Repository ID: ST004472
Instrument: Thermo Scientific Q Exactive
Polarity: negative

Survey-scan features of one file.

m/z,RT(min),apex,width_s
261.041,9.00,1.3e5,16
158.061,9.01,3.4e5,16
119.050,9.01,1.6e5,27
306.083,9.01,1.2e5,25
125.900,9.03,4.4e5,40
73.029,9.03,4.0e5,4
119.947,9.03,3.7e5,64
72.009,9.03,1.0e5,4
85.999,9.04,5.4e5,72
246.074,9.04,4.7e5,29
114.936,9.04,3.2e5,6
166.075,9.04,2.6e5,26
130.039,9.04,5.0e5,5
222.030,9.04,2.1e5,27
121.944,9.05,1.3e5,83
118.066,9.05,1.2e5,26
259.129,9.05,1.0e5,9
165.069,9.05,3.2e5,24
115.040,9.05,2.8e5,9
92.975,9.06,9.9e4,38
119.947,9.07,3.3e5,2
200.048,9.07,2.7e5,24
127.897,9.07,1.9e5,39
329.151,9.07,1.3e5,21
218.208,9.07,1.4e5,9
340.033,9.07,1.0e5,20
130.040,9.08,7.8e5,3
148.048,9.08,3.5e5,22
260.059,9.11,3.7e5,31
83.025,9.11,3.2e5,3
218.001,9.11,1.5e5,9
114.936,9.11,3.2e5,7
119.947,9.12,3.4e5,3
88.040,9.12,1.3e5,11
225.055,9.13,1.1e5,8
302.106,9.14,4.4e5,19
234.975,9.14,1.0e5,34
164.139,9.14,7.9e5,3
119.947,9.14,3.6e5,5
72.009,9.14,1.0e5,3
284.096,9.15,1.1e5,17
164.002,9.16,5.4e5,3
73.029,9.16,3.7e5,5
271.047,9.17,1.2e5,13
116.035,9.18,3.1e5,4
161.065,9.18,1.6e5,8
93.046,9.18,1.0e5,7
260.023,9.18,1.9e5,8
152.996,9.18,1.6e5,8
137.035,9.18,1.5e5,10
83.025,9.19,3.4e5,5
191.019,9.19,1.7e5,23
119.035,9.20,6.2e5,19
74.024,9.20,1.6e5,6
116.972,9.20,2.2e5,39
130.051,9.21,8.4e5,7
164.137,9.22,6.0e5,4
180.981,9.22,1.4e5,8
215.103,9.22,2.7e5,8
164.002,9.22,2.3e5,2
232.068,9.22,1.2e5,27
119.947,9.23,3.1e5,3
112.985,9.23,1.5e5,93
114.936,9.24,3.0e5,8
144.045,9.24,1.5e5,38
85.999,9.26,5.7e5,15
232.924,9.26,1.0e5,25
103.040,9.26,2.8e5,15
210.931,9.26,2.4e5,26
250.981,9.27,2.5e5,22
154.947,9.27,1.8e5,28
74.024,9.27,1.8e5,7
136.863,9.28,1.8e5,39
286.911,9.28,1.5e5,25
83.025,9.28,4.4e5,18
138.019,9.28,3.2e5,146
203.023,9.28,3.1e5,30
224.165,9.29,4.1e5,17
124.984,9.29,3.4e5,25
272.099,9.29,3.2e5,15
202.025,9.29,2.3e5,30
168.066,9.29,2.2e5,22
100.004,9.29,1.4e5,94
139.984,9.29,1.3e5,20
317.148,9.29,1.2e5,18
150.056,9.29,9.8e4,22
250.111,9.29,8.0e5,10
200.023,9.29,2.7e5,22
87.009,9.29,1.8e5,47
313.931,9.29,1.6e5,24
221.030,9.29,1.4e5,13
343.172,9.29,1.2e5,10
286.088,9.30,1.8e5,9
131.139,9.30,1.1e5,4
217.003,9.30,6.8e5,34
235.953,9.30,6.1e5,26
278.000,9.30,4.7e5,22
172.957,9.30,3.3e5,28
165.022,9.30,1.3e5,12
196.994,9.31,2.4e5,22
336.148,9.31,1.5e5,9
176.981,9.31,1.6e5,31
182.930,9.32,6.2e5,1
208.934,9.32,6.2e5,25
175.001,9.32,2.2e5,24
215.014,9.32,1.5e5,20
155.911,9.32,1.5e5,2
223.028,9.32,1.5e5,2
157.908,9.32,1.4e5,2
142.998,9.32,1.4e5,27
225.026,9.32,1.2e5,2
128.999,9.32,1.2e5,2
196.025,9.32,1.0e5,21
173.004,9.33,6.4e5,23
132.867,9.33,5.9e5,26
134.865,9.33,3.1e5,48
116.035,9.33,4.5e5,2
205.050,9.33,1.0e5,25
164.138,9.34,3.1e5,5
288.076,9.34,1.1e5,15
338.164,9.34,1.0e5,8
115.040,9.34,3.2e5,25
164.006,9.35,2.5e5,4
334.093,9.35,1.2e5,7
102.019,9.36,1.1e5,8
117.019,9.37,2.1e5,46
199.055,9.37,1.6e5,5
106.041,9.37,1.0e5,4
286.141,9.37,1.6e5,6
411.056,9.37,1.3e5,3
145.025,9.38,1.2e5,8
85.999,9.38,4.9e5,7
173.082,9.39,4.3e5,7
175.025,9.39,1.3e5,8
261.028,9.39,5.4e5,6
344.098,9.39,5.4e5,6
185.022,9.39,3.2e5,6
342.083,9.39,1.8e5,6
215.067,9.39,1.7e5,8
313.086,9.39,1.4e5,8
527.133,9.39,1.2e5,7
203.103,9.39,1.2e5,7
171.102,9.39,1.1e5,24
469.196,9.39,1.1e5,4
319.094,9.39,1.0e5,7
317.048,9.40,3.4e5,7
196.072,9.40,2.5e5,7
575.142,9.40,2.3e5,5
306.049,9.40,2.2e5,8
145.050,9.40,1.2e5,7
333.043,9.40,1.1e5,6
158.020,9.41,4.6e5,7
250.068,9.41,2.3e5,8
99.045,9.41,2.0e5,6
98.024,9.41,1.6e5,11
88.004,9.41,2.7e5,12
217.083,9.41,1.4e5,8
221.066,9.42,5.2e5,7
196.061,9.42,3.7e5,11
454.197,9.42,1.5e5,6
197.082,9.42,1.1e5,7
242.043,9.42,1.0e5,6
201.113,9.42,9.9e4,7
173.093,9.42,4.0e5,8
126.019,9.42,3.6e5,10
139.051,9.42,2.5e5,6
436.969,9.42,2.2e5,5
181.029,9.42,2.2e5,7
203.067,9.42,1.9e5,7
96.960,9.42,1.5e5,13
135.030,9.42,1.5e5,38
244.130,9.42,1.3e5,7
238.089,9.42,1.2e5,8
194.960,9.42,1.1e5,5
675.095,9.43,2.8e5,4
475.189,9.43,2.4e5,5
294.094,9.43,2.1e5,7
497.171,9.43,1.9e5,7
339.048,9.43,1.9e5,7
259.119,9.43,1.6e5,7
122.033,9.43,1.4e5,130
171.066,9.43,1.2e5,9
259.073,9.43,1.0e5,7
177.040,9.43,1.0e5,8
112.040,9.44,1.1e5,8
199.969,9.45,8.1e5,9
279.094,9.45,4.1e5,7
242.078,9.46,4.7e5,31
158.939,9.46,2.5e5,8
156.998,9.46,1.2e5,103
113.060,9.46,1.0e5,30
236.977,9.46,9.7e4,3
199.170,9.46,1.6e5,193
171.139,9.47,2.4e5,326
164.005,9.47,1.4e5,8
300.087,9.47,1.1e5,8
127.051,9.47,1.0e5,6
143.107,9.47,3.2e5,317
295.050,9.47,2.2e5,10
164.140,9.47,1.5e5,7
161.913,9.47,1.2e5,10
173.056,9.48,5.4e5,9
322.069,9.48,3.2e5,11
101.061,9.48,3.0e5,42
76.970,9.48,2.3e5,11
153.868,9.48,1.9e5,12
117.928,9.48,1.8e5,13
261.054,9.48,1.2e5,60
138.890,9.48,1.2e5,11
236.052,9.48,1.1e5,7
126.905,9.48,8.2e5,3
73.029,9.48,4.3e5,8
115.076,9.48,2.7e5,42
194.905,9.49,3.2e5,8
357.109,9.49,2.4e5,10
99.926,9.49,1.6e5,14
236.952,9.49,1.3e5,11
236.105,9.49,1.0e5,50
115.921,9.49,9.9e4,13
132.900,9.49,5.0e5,11
137.891,9.49,4.1e5,9
131.139,9.51,2.1e5,4
278.054,9.52,1.2e5,8
157.087,9.53,9.9e4,253
131.043,9.53,2.5e5,8
94.925,9.53,2.2e5,4
155.865,9.53,1.2e5,15
227.079,9.53,1.1e5,15
243.062,9.53,9.9e4,25
115.040,9.54,2.8e5,24
120.016,9.54,1.8e5,54
213.093,9.54,1.3e5,17
95.980,9.54,9.8e4,36
250.111,9.55,2.4e5,19
94.925,9.55,2.9e5,2
166.063,9.55,2.8e5,15
87.045,9.55,2.6e5,136
261.181,9.56,6.4e5,15
255.233,9.56,5.1e5,205
130.957,9.56,1.9e5,18
156.018,9.56,1.2e5,26
86.025,9.56,1.1e5,89
97.965,9.56,1.1e5,7
190.043,9.56,1.3e5,15
128.999,9.56,1.1e5,20
250.047,9.56,1.1e5,26
136.990,9.56,1.0e5,56
116.972,9.57,2.1e5,29
268.122,9.57,4.8e5,24
96.960,9.57,1.4e5,9
175.001,9.58,2.9e5,30
343.053,9.58,6.2e5,16
156.001,9.58,1.5e5,200
283.163,9.59,4.5e5,15
76.970,9.59,2.4e5,15
329.152,9.59,1.6e5,35
223.028,9.59,1.4e5,14
379.030,9.59,1.3e5,11
188.046,9.59,4.0e5,18
119.947,9.59,3.4e5,9
125.900,9.59,2.3e5,7
121.014,9.59,1.2e5,66
221.990,9.60,7.3e5,14
92.928,9.61,4.5e5,9
131.140,9.61,1.9e5,5
167.836,9.61,1.6e5,15
96.970,9.62,1.8e5,13
116.928,9.63,7.5e5,2
173.004,9.63,7.7e5,38
267.090,9.63,1.8e5,77
94.925,9.64,3.2e5,3
225.026,9.64,1.2e5,21
265.074,9.64,2.6e5,85
116.928,9.65,6.5e5,10
183.930,9.65,1.2e5,25
83.025,9.65,2.4e5,2
125.900,9.65,1.9e5,3
169.833,9.66,1.6e5,26
157.908,9.67,1.1e5,15
182.930,9.67,7.6e5,24
184.927,9.67,3.7e5,23
208.934,9.67,3.1e5,28
210.931,9.67,1.3e5,28
103.040,9.67,1.2e5,52
92.928,9.68,4.9e5,3
94.925,9.68,2.7e5,2
132.867,9.69,4.4e5,18
119.947,9.69,3.9e5,5
106.041,9.69,1.7e5,2
235.072,9.70,1.1e5,24
155.911,9.70,1.5e5,12
256.236,9.70,1.0e5,94
131.139,9.71,1.6e5,2
283.264,9.72,3.2e5,195
96.970,9.72,1.9e5,20
187.097,9.72,1.2e5,12
250.981,9.72,1.1e5,29
94.925,9.73,3.1e5,3
92.928,9.74,5.1e5,4
131.138,9.74,1.7e5,10
120.020,9.75,1.1e5,50
112.040,9.75,9.9e4,10
119.947,9.75,3.6e5,4
200.019,9.75,1.9e5,6
167.021,9.75,1.2e5,9
83.025,9.76,3.1e5,7
73.029,9.78,4.2e5,3
350.109,9.78,3.6e5,12
232.068,9.78,1.0e5,26
205.050,9.79,1.5e5,24
183.037,9.80,1.2e5,30
282.084,9.80,3.5e5,35
76.970,9.81,1.7e5,2
116.934,9.81,1.2e5,10
119.947,9.81,3.9e5,3
94.925,9.81,3.2e5,6
121.944,9.81,1.5e5,23
92.928,9.82,4.3e5,7
119.947,9.84,3.7e5,4
131.043,9.84,1.1e5,6
94.925,9.86,2.5e5,2
124.984,9.86,2.5e5,32
73.029,9.87,4.1e5,2
210.949,9.88,5.5e5,25
101.061,9.88,2.7e5,6
211.946,9.89,6.8e5,24
73.029,9.90,4.1e5,2
76.970,9.93,1.7e5,33
183.963,9.93,1.1e5,7
208.985,9.93,5.2e5,7
181.966,9.93,3.2e5,8
278.000,9.93,1.3e5,19
235.953,9.95,2.4e5,36
85.999,9.97,6.0e5,36
73.029,9.97,4.2e5,5
101.061,9.97,2.6e5,1
418.000,9.97,1.2e5,8
272.999,9.97,1.0e5,14
83.025,9.98,3.8e5,16
125.900,9.99,2.7e5,25
124.051,10.00,5.2e5,4
116.934,10.00,1.4e5,11
115.040,10.00,2.8e5,17
521.032,10.00,1.7e5,9
114.936,10.01,3.1e5,21
73.029,10.03,4.5e5,5
187.003,10.03,2.5e5,39
124.052,10.04,6.4e5,3
499.051,10.05,3.5e5,10
398.123,10.05,1.0e5,27
123.962,10.07,5.1e5,2
624.065,10.07,1.7e5,9
124.051,10.07,7.8e5,2
106.981,10.07,1.3e5,19
83.025,10.08,3.2e5,2
101.061,10.08,2.8e5,13
277.083,10.08,1.2e5,15
114.936,10.09,3.1e5,5
356.171,10.09,1.6e5,68
251.017,10.10,1.8e5,16
81.953,10.11,1.1e5,26
73.029,10.12,4.1e5,4
125.007,10.12,4.8e5,33
126.011,10.12,3.5e5,34
129.056,10.13,2.5e5,302
124.051,10.15,7.6e5,2
125.900,10.15,2.8e5,4
616.129,10.15,1.1e5,12
128.071,10.15,2.1e5,49
73.029,10.16,4.7e5,4
491.115,10.16,1.1e5,13
131.043,10.16,1.0e5,5
114.936,10.17,3.2e5,4
88.004,10.18,1.4e5,11
116.934,10.19,1.6e5,20
115.040,10.19,2.6e5,2
115.076,10.19,2.6e5,150
125.004,10.19,2.1e5,31
123.964,10.20,6.5e5,2
247.166,10.20,3.7e5,15
124.051,10.22,6.6e5,5
73.029,10.22,4.2e5,2
114.936,10.22,3.2e5,3
124.052,10.24,5.9e5,5
283.078,10.25,1.6e5,34
123.963,10.29,5.7e5,13
87.045,10.29,1.9e5,14
114.936,10.30,3.3e5,6
124.051,10.31,5.4e5,2
115.040,10.33,2.6e5,1
101.024,10.34,1.6e5,4
130.040,10.35,7.0e5,3
130.135,10.36,6.9e5,3
150.039,10.38,3.2e5,62
101.061,10.38,2.5e5,107
149.047,10.39,3.7e5,60
184.025,10.39,2.3e5,12
114.936,10.39,3.5e5,4
96.045,10.39,1.9e5,14
112.985,10.40,1.5e5,134
